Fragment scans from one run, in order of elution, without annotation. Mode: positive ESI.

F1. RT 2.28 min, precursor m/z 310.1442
Product m/z	int
84.0784	6
100.0192	14
104.9996	14
146.0253	100
147.0290	7
170.0592	5
196.9185	5
200.1180	5
212.9162	6
224.0794	6
270.9153	10
278.9437	9
288.9239	6
310.1472	40

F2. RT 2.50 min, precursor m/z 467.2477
Product m/z	int
86.0955	7
116.0689	5
156.0744	5
226.1096	4
318.2211	7
362.2086	16
380.2234	6
423.2581	5
425.2414	12
467.2506	100

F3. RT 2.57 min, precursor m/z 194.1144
Product m/z	int
65.0382	5
107.0475	14
118.0630	5
128.0472	57
129.0500	9
132.0429	17
135.0427	24
146.0585	100
147.0638	16
154.9555	5

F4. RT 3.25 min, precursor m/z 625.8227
Product m/z	int
477.9894	4
540.0045	8
541.0082	8
559.0134	4
622.0289	37
623.0313	100
624.0345	17

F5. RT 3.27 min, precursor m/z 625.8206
Product m/z	int
540.0029	6
541.0101	9
622.0287	35
623.0324	100
624.0342	19

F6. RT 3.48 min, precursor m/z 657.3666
Product m/z	int
86.0951	5
130.9998	3
136.0724	3
173.1277	11
175.1187	6
201.1192	5
244.0833	3
272.1697	5
279.1372	3
314.2012	3
373.2195	4
616.3116	5
622.0280	4
657.3681	100

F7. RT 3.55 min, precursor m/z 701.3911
Product m/z	int
70.0633	4
136.0755	4
228.1340	5
581.3140	5
621.2416	5
622.0208	5
644.0070	35
645.0010	5
701.3926	100

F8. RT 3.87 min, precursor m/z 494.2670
Product m/z	int
84.0796	6
86.0962	7
120.0793	6
163.1211	6
200.1565	5
244.1610	6
269.0797	5
333.0587	7
348.0881	5
385.0498	9
447.2217	5
492.2900	7
494.2701	100

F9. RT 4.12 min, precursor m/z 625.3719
Product m/z	int
477.9897	5
540.0060	11
622.0286	100
623.0314	24

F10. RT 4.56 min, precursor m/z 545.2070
Product m/z	int
355.2601	22
393.2094	18
411.2227	21
429.2315	45
430.2319	9
447.2448	28
448.2498	14
465.2522	13
509.1870	15
527.1943	65
528.2030	17
543.2676	10
543.3288	100
545.2081	18

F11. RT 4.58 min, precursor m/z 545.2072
Product m/z	int
184.0712	11
393.2106	8
411.2200	22
411.2907	13
429.2281	21
429.2979	37
430.3004	11
447.2349	13
509.1923	10
527.1980	40
528.1982	8
542.2527	13
543.3297	100
545.2068	15

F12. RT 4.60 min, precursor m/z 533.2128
Product m/z	int
142.9368	100
144.9330	8
355.2639	5
397.3066	4
413.2634	15
414.2738	6
415.3222	5
417.2384	22
418.2463	4
435.2481	8
436.2539	5
533.2159	21

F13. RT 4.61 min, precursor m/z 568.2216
Product m/z	int
355.2632	15
393.2101	20
411.2207	68
412.2274	15
429.2294	65
430.2409	19
447.2418	33
465.2529	19
469.2948	17
491.1851	14
509.1873	36
527.1962	100
528.2030	14
545.2133	29

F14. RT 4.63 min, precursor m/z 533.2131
Product m/z	int
142.9368	100
413.2631	12
414.2649	5
417.2354	23
435.2553	8
530.3455	8
531.3578	6
533.2104	15

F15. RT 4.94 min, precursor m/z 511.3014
Product m/z	int
135.1166	5
355.2639	9
429.2340	10
445.2074	10
447.2408	28
448.2475	8
456.2452	6
465.2504	27
465.7581	5
466.2549	7
467.2551	5
474.2585	7
483.2558	7
511.3027	100

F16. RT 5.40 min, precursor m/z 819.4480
Product m/z	int
197.0808	3
361.0745	19
727.6675	2
819.4527	100

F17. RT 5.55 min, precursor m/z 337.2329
Product m/z	int
183.1122	5
232.9272	6
252.9428	5
262.9265	5
276.8856	5
282.0304	5
294.9045	7
312.9102	11
317.1055	6
330.9236	8
337.2334	100

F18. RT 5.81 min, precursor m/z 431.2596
Product m/z	int
373.2550	13
374.2599	3
431.2609	100

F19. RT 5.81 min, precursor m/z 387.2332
Product m/z	int
93.0704	4
119.0873	5
145.0985	7
147.1144	7
161.1297	4
213.1611	9
294.8999	4
312.9154	5
325.2485	17
329.2302	13
335.2344	5
387.2328	100

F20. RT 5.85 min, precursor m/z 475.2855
Product m/z	int
159.1188	1
187.1443	1
417.2805	21
418.2868	3
419.2889	1
475.2871	100

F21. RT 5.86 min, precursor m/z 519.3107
Product m/z	int
430.2425	1
461.3061	15
462.3122	4
519.3134	100

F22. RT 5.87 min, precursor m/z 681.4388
Product m/z	int
680.4584	1
681.4405	100

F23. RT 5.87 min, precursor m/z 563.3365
Product m/z	int
158.9672	1
164.1064	1
462.8953	1
505.3342	10
506.3392	2
507.3157	1
515.2506	1
563.3397	100

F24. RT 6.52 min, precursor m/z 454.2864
Product m/z	int
107.0835	7
145.0993	8
159.1207	6
173.1279	6
175.1470	14
177.1627	6
185.1318	9
187.1438	7
201.1602	7
366.2653	10
439.3138	8
451.7841	12
452.7746	7
454.2813	100

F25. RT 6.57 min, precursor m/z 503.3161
Product m/z	int
445.3134	13
446.3190	3
447.3168	1
465.3312	1
501.2937	2
503.3182	100

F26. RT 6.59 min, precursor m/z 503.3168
Product m/z	int
445.3136	14
446.3182	4
447.3214	1
465.3378	1
501.2956	3
503.3189	100

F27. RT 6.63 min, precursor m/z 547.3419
Product m/z	int
356.2365	2
371.1614	4
485.2697	4
489.3398	11
490.3475	4
503.3105	3
547.3454	100

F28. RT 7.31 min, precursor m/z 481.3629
Product m/z	int
147.1187	7
161.1311	5
163.1458	11
177.1592	6
189.1637	9
215.1772	10
247.2012	6
373.2294	6
423.3628	11
459.1775	6
481.3645	100

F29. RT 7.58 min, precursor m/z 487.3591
Product m/z	int
263.0470	4
264.0464	2
319.1103	10
375.1713	15
376.1744	3
431.2326	3
485.3190	3
487.3611	100

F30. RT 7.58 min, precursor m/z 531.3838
Product m/z	int
531.2638	13
531.3889	100

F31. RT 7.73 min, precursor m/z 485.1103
Product m/z	int
80.9490	4
375.1686	7
485.1119	100

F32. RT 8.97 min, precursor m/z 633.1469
Product m/z	int
184.8882	1
357.0642	1
359.0644	1
633.1501	100

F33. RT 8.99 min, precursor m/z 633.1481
Product m/z	int
184.8872	1
223.0604	1
224.0629	1
299.0571	1
300.0614	1
301.0596	1
346.7862	1
355.0683	1
356.0700	2
357.0668	3
358.0650	1
360.0256	1
633.1494	100

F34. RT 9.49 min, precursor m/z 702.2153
Product m/z	int
167.0538	17
223.0637	38
224.0619	17
225.0426	23
281.0485	15
285.0098	16
299.0606	46
355.0690	100
356.0710	18
357.0684	20
359.0245	22
371.0982	33
429.0864	25
445.1147	16

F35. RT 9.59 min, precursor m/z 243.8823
Product m/z	int
66.0339	7
107.0608	9
115.9609	12
121.1017	5
124.0855	100
148.0865	34
165.1093	6
185.0790	7
202.8682	6
210.8800	17
228.8950	11
230.8761	8

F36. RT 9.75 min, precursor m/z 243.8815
Product m/z	int
74.9353	6
115.9617	9
124.0855	100
133.9725	8
148.0857	19
165.1086	5
174.8600	7
185.0855	7
190.8781	7
192.8690	7
200.8749	5
204.8640	5
210.8782	8
228.8921	16

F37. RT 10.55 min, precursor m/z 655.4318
Product m/z	int
445.2734	16
446.2790	4
460.2955	73
461.3022	15
655.4330	100

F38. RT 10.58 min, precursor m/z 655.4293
Product m/z	int
197.0778	10
279.1173	6
323.1429	6
445.2722	27
446.2712	6
460.2936	58
461.2970	27
462.3038	6
653.3669	6
655.4296	100

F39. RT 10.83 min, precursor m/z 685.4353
Product m/z	int
119.9528	6
209.0766	12
211.0902	11
251.0902	6
263.0402	6
323.1423	7
351.1682	7
642.9915	6
683.6343	12
685.4354	100

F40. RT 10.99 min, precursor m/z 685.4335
Product m/z	int
64.9737	7
80.9456	5
137.0561	4
223.0924	7
237.1101	5
313.1656	5
407.2347	5
683.3590	7
685.4369	100

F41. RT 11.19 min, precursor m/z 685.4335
Product m/z	int
685.4360	100

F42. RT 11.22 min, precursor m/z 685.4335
Product m/z	int
685.4357	100

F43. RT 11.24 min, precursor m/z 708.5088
Product m/z	int
226.9463	7
439.1988	12
495.2654	100
496.2665	29
551.3276	96
552.3316	63
553.3333	10
607.3903	100
608.3934	49
609.3956	8
663.4563	86
664.4587	39
665.4542	6
708.5042	6

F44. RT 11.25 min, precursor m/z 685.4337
Product m/z	int
685.4359	100

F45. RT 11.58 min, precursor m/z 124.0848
Product m/z	int
77.0372	8
79.0517	8
80.0486	4
106.0627	22
107.0704	16
120.0776	14
121.0870	22
122.0945	100
124.0842	14

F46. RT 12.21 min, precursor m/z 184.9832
Product m/z	int
84.9582	11
97.9672	36
98.9607	16
99.9666	7
101.9475	5
113.9623	18
116.9701	100
117.9774	20
118.9407	4
118.9658	22
126.9654	44
127.9722	7
128.9612	12
141.9561	9

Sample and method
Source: Mus musculus
MS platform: maXis
Study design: Tyrosine hydroxylase (TH)-expressing gut-associated neurons in mice were chemogenetically activated with an excitatory DREADD and C21, compared with control virus mice. Fecal samples were collected before and during treatment, and cecal contents at the end, for untargeted metabolomics.
Material: feces
Genotype: TH-Cre
Time: day 1 of C21
Treatment: activating DREADD virus with C21
